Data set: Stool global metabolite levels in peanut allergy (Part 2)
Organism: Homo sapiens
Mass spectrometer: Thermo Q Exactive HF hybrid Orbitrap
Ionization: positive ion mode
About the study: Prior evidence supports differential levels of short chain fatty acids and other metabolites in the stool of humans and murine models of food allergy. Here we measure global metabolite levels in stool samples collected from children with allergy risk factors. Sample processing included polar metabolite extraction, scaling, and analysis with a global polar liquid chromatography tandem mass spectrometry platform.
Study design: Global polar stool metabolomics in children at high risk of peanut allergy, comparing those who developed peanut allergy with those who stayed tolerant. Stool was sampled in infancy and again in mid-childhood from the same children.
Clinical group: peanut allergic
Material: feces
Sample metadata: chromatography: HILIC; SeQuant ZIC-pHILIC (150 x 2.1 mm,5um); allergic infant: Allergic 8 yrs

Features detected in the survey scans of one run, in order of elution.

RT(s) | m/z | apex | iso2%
454 | 189.0873 | 1.7e5 | -
454 | 331.1017 | 1.5e5 | -
454 | 159.0766 | 1.5e5 | -
454 | 186.1217 | 1.5e5 | -
454 | 275.1958 | 1.2e5 | -
454 | 368.1333 | 1.1e5 | -
454 | 275.1391 | 1.1e5 | -
454 | 229.1198 | 1.0e5 | -
456 | 222.1339 | 5.6e5 | -
456 | 132.1291 | 5.1e5 | -
456 | 138.1160 | 4.5e5 | -
456 | 246.1439 | 3.8e5 | -
456 | 244.1382 | 3.1e5 | -
456 | 157.0613 | 1.7e5 | -
456 | 133.0994 | 1.6e5 | -
456 | 223.0704 | 1.6e5 | -
456 | 244.1282 | 1.4e5 | -
456 | 301.0881 | 1.4e5 | -
456 | 186.1320 | 9.6e4 | -
456 | 139.1484 | 9.3e4 | -
456 | 264.1079 | 9.1e4 | -
457 | 172.0974 | 1.7e5 | -
457 | 254.1120 | 1.5e5 | -
457 | 300.1567 | 1.4e5 | -
457 | 102.0555 | 1.3e5 | -
457 | 377.2221 | 1.3e5 | -
457 | 267.1325 | 1.3e5 | -
457 | 137.0597 | 1.2e5 | -
457 | 298.1299 | 1.2e5 | -
457 | 249.0933 | 1.1e5 | -
457 | 269.1367 | 1.1e5 | -
457 | 255.0968 | 1.0e5 | -
457 | 282.1562 | 9.8e4 | -
459 | 370.2087 | 3.5e5 | -
459 | 250.1295 | 2.9e5 | -
459 | 229.1431 | 1.9e5 | -
459 | 138.0551 | 1.9e5 | -
459 | 377.2260 | 1.4e5 | -
459 | 338.1446 | 1.3e5 | -
459 | 159.0657 | 1.1e5 | -
459 | 275.1980 | 1.1e5 | -
459 | 197.0927 | 1.1e5 | -
459 | 261.1455 | 9.1e4 | -
460 | 247.1530 | 4.1e5 | -
460 | 370.2056 | 3.7e5 | -
460 | 232.1283 | 2.3e5 | -
460 | 229.1448 | 2.1e5 | -
460 | 258.0985 | 1.7e5 | -
460 | 213.0879 | 1.5e5 | -
460 | 291.1170 | 1.4e5 | -
460 | 173.1287 | 1.4e5 | -
460 | 101.0604 | 1.3e5 | -
460 | 425.2120 | 1.3e5 | -
460 | 404.1685 | 1.2e5 | -
460 | 305.1696 | 1.1e5 | -
460 | 296.1504 | 1.0e5 | -
462 | 215.1029 | 5.0e5 | -
462 | 157.0612 | 3.2e5 | -
462 | 152.0710 | 2.3e5 | -
462 | 146.9807 | 2.1e5 | -
462 | 201.0876 | 2.1e5 | -
462 | 274.0908 | 1.8e5 | -
462 | 100.0763 | 1.7e5 | -
462 | 212.0382 | 1.2e5 | -
462 | 203.1032 | 9.9e4 | -
462 | 148.0610 | 9.5e4 | -
463 | 148.0430 | 5.5e5 | -
463 | 337.1406 | 5.2e5 | -
463 | 247.1549 | 4.0e5 | -
463 | 295.1204 | 3.1e5 | -
463 | 213.0993 | 3.0e5 | -
463 | 132.0755 | 2.7e5 | -
463 | 240.0857 | 2.2e5 | -
463 | 83.0498 | 2.2e5 | -
463 | 284.1115 | 1.9e5 | -
463 | 291.1197 | 1.7e5 | -
463 | 211.1329 | 1.7e5 | -
463 | 238.1083 | 1.4e5 | -
463 | 182.1027 | 1.4e5 | -
463 | 213.0866 | 1.3e5 | -
463 | 350.1586 | 1.2e5 | -
463 | 198.0223 | 1.2e5 | -
463 | 294.0944 | 1.2e5 | -
463 | 329.0827 | 9.7e4 | -
463 | 252.0879 | 9.2e4 | -
465 | 260.1594 | 5.3e5 | -
465 | 232.1291 | 4.6e5 | -
465 | 144.0659 | 4.5e5 | -
465 | 232.0813 | 4.1e5 | -
465 | 141.0352 | 3.9e5 | -
465 | 213.0980 | 3.8e5 | -
465 | 84.0449 | 3.8e5 | -
465 | 287.1250 | 3.0e5 | -
465 | 150.0779 | 2.9e5 | -
465 | 224.0911 | 2.6e5 | -
465 | 262.1175 | 2.5e5 | -
465 | 339.1565 | 2.5e5 | -
465 | 210.0759 | 2.1e5 | -
465 | 274.0933 | 1.9e5 | -
465 | 214.0914 | 1.9e5 | -
465 | 360.1669 | 1.9e5 | -
465 | 267.1353 | 1.8e5 | -
465 | 113.0602 | 1.7e5 | -
465 | 196.0609 | 1.7e5 | -
465 | 241.1171 | 1.6e5 | -
465 | 342.1413 | 1.5e5 | -
465 | 306.1920 | 1.5e5 | -
465 | 254.1145 | 1.5e5 | -
465 | 233.1001 | 1.3e5 | -
465 | 260.1489 | 1.3e5 | -
465 | 332.1321 | 1.3e5 | -
465 | 220.1543 | 1.3e5 | -
465 | 404.1651 | 1.2e5 | -
465 | 284.1139 | 1.2e5 | -
465 | 184.0608 | 1.2e5 | -
465 | 131.0706 | 1.2e5 | -
465 | 86.0607 | 1.2e5 | -
467 | 194.1026 | 4.9e5 | -
467 | 257.1413 | 4.1e5 | -
467 | 230.1026 | 3.8e5 | -
467 | 219.1337 | 3.6e5 | -
467 | 296.1326 | 3.2e5 | -
467 | 211.1176 | 2.9e5 | -
467 | 142.0633 | 2.9e5 | -
467 | 339.1537 | 2.4e5 | -
467 | 214.0714 | 2.3e5 | -
467 | 132.0660 | 2.2e5 | -
467 | 285.1090 | 2.2e5 | -
467 | 182.0926 | 2.1e5 | -
467 | 236.1141 | 1.9e5 | -
467 | 289.1166 | 1.8e5 | -
467 | 202.0715 | 1.7e5 | -
467 | 380.1326 | 1.6e5 | -
467 | 366.1762 | 1.4e5 | -
467 | 289.1385 | 1.4e5 | -
467 | 202.2281 | 1.3e5 | -
467 | 216.0978 | 1.2e5 | -
467 | 100.1127 | 1.2e5 | -
469 | 299.1224 | 5.5e5 | -
469 | 217.1184 | 3.8e5 | -
469 | 116.0709 | 3.7e5 | -
469 | 296.1351 | 3.5e5 | -
469 | 287.1224 | 3.4e5 | -
469 | 464.1712 | 3.4e5 | -
469 | 267.0965 | 3.2e5 | -
469 | 243.1349 | 2.7e5 | -
469 | 284.1355 | 2.6e5 | -
469 | 95.0609 | 2.2e5 | -
469 | 200.1283 | 2.2e5 | -
469 | 270.0903 | 2.0e5 | -
469 | 98.0604 | 1.8e5 | -
469 | 219.0869 | 1.6e5 | -
470 | 258.2054 | 4.9e5 | -
470 | 260.1613 | 4.7e5 | -
470 | 270.0917 | 4.1e5 | -
470 | 196.0973 | 3.7e5 | -
470 | 232.1187 | 3.2e5 | -
470 | 224.0926 | 3.1e5 | -
470 | 194.0847 | 2.8e5 | -
470 | 203.4492 | 2.8e5 | -
470 | 226.1293 | 2.7e5 | -
470 | 243.1332 | 2.6e5 | -
470 | 464.1767 | 2.4e5 | -
470 | 433.1193 | 2.1e5 | -
470 | 227.1397 | 2.1e5 | -
470 | 130.0605 | 2.1e5 | -
470 | 142.0866 | 2.0e5 | -
470 | 234.1342 | 1.9e5 | -
470 | 344.1333 | 1.8e5 | -
470 | 107.8708 | 1.5e5 | -
470 | 168.0902 | 1.4e5 | -
470 | 121.7787 | 9.5e4 | -
472 | 238.1292 | 5.6e5 | -
472 | 258.2071 | 5.6e5 | -
472 | 203.1402 | 4.7e5 | -
472 | 365.1535 | 4.3e5 | -
472 | 204.1424 | 4.0e5 | -
472 | 203.9812 | 3.5e5 | -
472 | 184.0632 | 2.9e5 | -
472 | 195.0622 | 2.5e5 | -
472 | 204.7274 | 2.5e5 | -
472 | 285.1067 | 2.4e5 | -
472 | 208.0063 | 2.4e5 | -
472 | 307.1510 | 2.4e5 | -
472 | 291.0688 | 2.2e5 | -
472 | 310.1280 | 2.0e5 | -
472 | 90.0919 | 1.8e5 | -
472 | 208.0960 | 1.8e5 | -
472 | 207.1059 | 1.7e5 | -
473 | 188.1285 | 5.6e5 | -
473 | 254.1012 | 4.6e5 | -
473 | 430.1495 | 4.4e5 | -
473 | 307.1484 | 2.7e5 | -
473 | 226.0070 | 2.5e5 | -
473 | 217.1189 | 2.3e5 | -
473 | 244.1186 | 2.3e5 | -
473 | 396.1855 | 2.2e5 | -
473 | 188.0800 | 1.9e5 | -
473 | 186.0303 | 1.7e5 | -
473 | 322.1382 | 1.5e5 | -
473 | 161.1004 | 1.0e5 | -
473 | 415.1515 | 1.0e5 | -
473 | 300.1267 | 9.3e4 | -
475 | 130.0595 | 5.4e5 | -
475 | 278.1219 | 4.3e5 | -
475 | 365.1570 | 4.0e5 | -
475 | 204.0567 | 4.0e5 | -
475 | 203.9828 | 3.9e5 | -
475 | 222.1158 | 3.7e5 | -
475 | 208.1182 | 3.6e5 | -
475 | 130.1140 | 3.1e5 | -
475 | 123.0408 | 2.5e5 | -
475 | 153.0659 | 1.9e5 | -
475 | 328.1380 | 1.9e5 | -
475 | 77.9385 | 1.3e5 | -
475 | 159.0584 | 1.2e5 | -
475 | 68.0496 | 1.1e5 | -
475 | 167.0819 | 1.1e5 | -
475 | 121.7796 | 1.1e5 | -
475 | 200.1288 | 9.9e4 | -
475 | 96.2217 | 9.2e4 | -
477 | 236.1832 | 4.9e5 | -
477 | 144.9825 | 3.3e5 | -
477 | 174.0959 | 1.6e5 | -
477 | 203.1803 | 1.5e5 | -
477 | 68.0500 | 1.1e5 | -
477 | 230.0829 | 9.2e4 | -
478 | 191.1029 | 5.2e5 | -
478 | 163.0797 | 4.0e5 | -
478 | 184.0641 | 4.0e5 | -
478 | 196.0975 | 3.9e5 | -
478 | 156.0659 | 3.6e5 | -
478 | 167.0568 | 3.2e5 | -
478 | 214.1072 | 3.0e5 | -
478 | 242.0415 | 3.0e5 | -
478 | 255.0967 | 2.0e5 | -
478 | 300.1443 | 1.9e5 | -
478 | 319.1495 | 1.9e5 | -
478 | 180.0657 | 1.9e5 | -
478 | 295.1284 | 1.7e5 | -
478 | 261.1430 | 1.7e5 | -
480 | 234.0969 | 3.4e5 | -
480 | 203.4495 | 2.4e5 | -
480 | 354.2855 | 1.5e5 | -
480 | 350.1445 | 1.3e5 | -
480 | 107.8761 | 1.2e5 | -
481 | 175.1081 | 4.0e5 | -
481 | 278.1244 | 3.3e5 | -
481 | 139.0183 | 2.2e5 | -
481 | 273.1438 | 2.0e5 | -
481 | 310.1478 | 1.9e5 | -
481 | 271.0808 | 1.3e5 | -
481 | 201.1126 | 1.3e5 | -
481 | 333.1647 | 1.3e5 | -
481 | 358.1493 | 1.2e5 | -
481 | 173.1286 | 1.2e5 | -
483 | 218.1393 | 3.6e5 | -
483 | 190.1076 | 2.7e5 | -
483 | 222.0976 | 2.6e5 | -
483 | 258.2075 | 2.1e5 | -
483 | 239.1016 | 2.1e5 | -
483 | 319.1514 | 1.8e5 | -
483 | 222.0755 | 1.3e5 | -
483 | 96.2201 | 1.1e5 | -
483 | 197.0920 | 1.1e5 | -
483 | 86.3576 | 9.7e4 | -
483 | 214.0712 | 9.6e4 | -
483 | 77.9371 | 9.5e4 | -
485 | 138.1161 | 4.2e5 | -
485 | 118.1090 | 3.7e5 | -
485 | 218.1379 | 3.6e5 | -
485 | 232.1178 | 2.9e5 | -
485 | 146.9808 | 2.1e5 | -
485 | 274.1385 | 2.1e5 | -
485 | 152.0710 | 2.1e5 | -
485 | 236.0928 | 2.1e5 | -
485 | 163.1333 | 2.0e5 | -
485 | 326.1217 | 1.9e5 | -
485 | 244.1189 | 1.7e5 | -
485 | 248.1491 | 1.6e5 | -
485 | 163.0800 | 1.4e5 | -
485 | 308.1241 | 1.4e5 | -
485 | 211.0691 | 1.3e5 | -
485 | 172.0605 | 1.3e5 | -
485 | 183.1020 | 1.1e5 | -
485 | 289.1410 | 1.1e5 | -
485 | 294.1541 | 1.1e5 | -
486 | 280.1379 | 4.8e5 | -
486 | 364.1731 | 3.0e5 | -
486 | 192.0867 | 2.3e5 | -
486 | 134.0815 | 2.2e5 | -
486 | 352.1581 | 1.8e5 | -
486 | 266.1220 | 1.4e5 | -
486 | 301.0889 | 1.3e5 | -
486 | 126.0555 | 1.1e5 | -
487 | 262.1174 | 4.0e5 | -
487 | 174.0765 | 3.2e5 | -
487 | 236.0907 | 3.1e5 | -
487 | 164.0670 | 2.8e5 | -
487 | 353.1354 | 2.7e5 | -
487 | 258.0981 | 2.6e5 | -
487 | 183.0846 | 2.5e5 | -
487 | 217.0677 | 2.1e5 | -
487 | 353.1393 | 1.8e5 | -
487 | 239.1034 | 1.7e5 | -
487 | 126.0551 | 1.5e5 | -
487 | 291.1538 | 1.4e5 | -
487 | 274.1408 | 1.4e5 | -
487 | 118.0400 | 1.4e5 | -
487 | 234.0764 | 1.4e5 | -
487 | 268.1187 | 1.4e5 | -
487 | 308.2049 | 1.3e5 | -
487 | 398.1652 | 1.2e5 | -
487 | 216.0981 | 1.2e5 | -
487 | 276.1089 | 1.0e5 | -
489 | 364.1694 | 3.4e5 | -
489 | 258.0959 | 3.0e5 | -
489 | 213.0986 | 2.7e5 | -
489 | 217.1554 | 2.2e5 | -
489 | 228.0853 | 1.9e5 | -
489 | 278.1128 | 1.8e5 | -
489 | 151.0593 | 1.5e5 | -
489 | 268.1168 | 1.4e5 | -
489 | 178.0713 | 1.1e5 | -
489 | 434.2739 | 9.7e4 | -
489 | 310.1276 | 9.7e4 | -
489 | 255.1350 | 9.4e4 | -
490 | 268.1024 | 5.2e5 | -
490 | 285.1708 | 4.2e5 | -
490 | 295.1387 | 4.1e5 | -
490 | 189.1237 | 3.6e5 | -
490 | 295.1414 | 3.4e5 | -
490 | 326.1427 | 3.0e5 | -
490 | 118.0990 | 2.8e5 | -
490 | 227.0729 | 2.7e5 | -
490 | 159.0769 | 2.4e5 | -
490 | 118.1329 | 2.1e5 | -
490 | 118.1002 | 2.0e5 | -
490 | 331.1016 | 1.9e5 | -
490 | 81.0535 | 1.9e5 | -
490 | 307.1383 | 1.6e5 | -
490 | 261.1439 | 1.4e5 | -
490 | 194.1023 | 1.4e5 | -
490 | 188.1033 | 1.3e5 | -
490 | 302.1232 | 1.3e5 | -
490 | 312.1456 | 1.2e5 | -
490 | 240.0878 | 1.1e5 | -
490 | 332.1328 | 1.1e5 | -
490 | 398.1428 | 1.1e5 | -
492 | 119.0838 | 5.0e5 | -
492 | 262.1196 | 3.5e5 | -
492 | 183.0744 | 3.1e5 | -
492 | 182.1024 | 2.3e5 | -
492 | 118.1017 | 2.1e5 | -
492 | 221.1526 | 2.0e5 | -
492 | 213.0877 | 1.9e5 | -
492 | 171.0847 | 1.7e5 | -
492 | 187.0586 | 1.7e5 | -
492 | 90.0556 | 1.7e5 | -
492 | 342.1529 | 1.7e5 | -
492 | 165.0761 | 1.6e5 | -
492 | 291.1557 | 1.4e5 | -
492 | 150.0911 | 1.4e5 | -
492 | 249.1494 | 1.3e5 | -
492 | 380.1532 | 1.3e5 | -
492 | 241.1172 | 1.3e5 | -
492 | 359.1534 | 1.2e5 | -
492 | 186.1127 | 1.2e5 | -
492 | 88.0912 | 1.1e5 | -
492 | 228.0967 | 1.0e5 | -
492 | 349.1109 | 9.3e4 | -
493 | 152.0545 | 5.6e5 | -
493 | 188.0710 | 4.5e5 | -
493 | 268.1050 | 4.3e5 | -
493 | 285.1680 | 4.0e5 | -
493 | 187.0575 | 2.3e5 | -
493 | 203.1388 | 2.0e5 | -
493 | 213.0864 | 1.9e5 | -
493 | 218.1125 | 1.9e5 | -
493 | 284.1837 | 1.8e5 | -
493 | 286.1400 | 1.7e5 | -
493 | 322.1484 | 1.5e5 | -
493 | 257.1121 | 1.4e5 | -
493 | 150.0253 | 1.4e5 | -
493 | 394.1698 | 1.2e5 | -
493 | 250.1272 | 1.1e5 | -
493 | 401.1899 | 1.0e5 | -
493 | 302.1958 | 9.5e4 | -
495 | 267.1601 | 5.2e5 | -
495 | 115.0757 | 3.7e5 | -
495 | 275.0722 | 3.6e5 | -
495 | 221.1544 | 3.4e5 | -
495 | 144.1023 | 2.8e5 | -
495 | 100.0761 | 2.6e5 | -
495 | 118.3922 | 2.6e5 | -
495 | 256.0937 | 2.3e5 | -
495 | 256.0920 | 2.3e5 | -
495 | 273.1456 | 1.5e5 | -
495 | 102.0555 | 1.3e5 | -
495 | 325.1635 | 1.2e5 | -
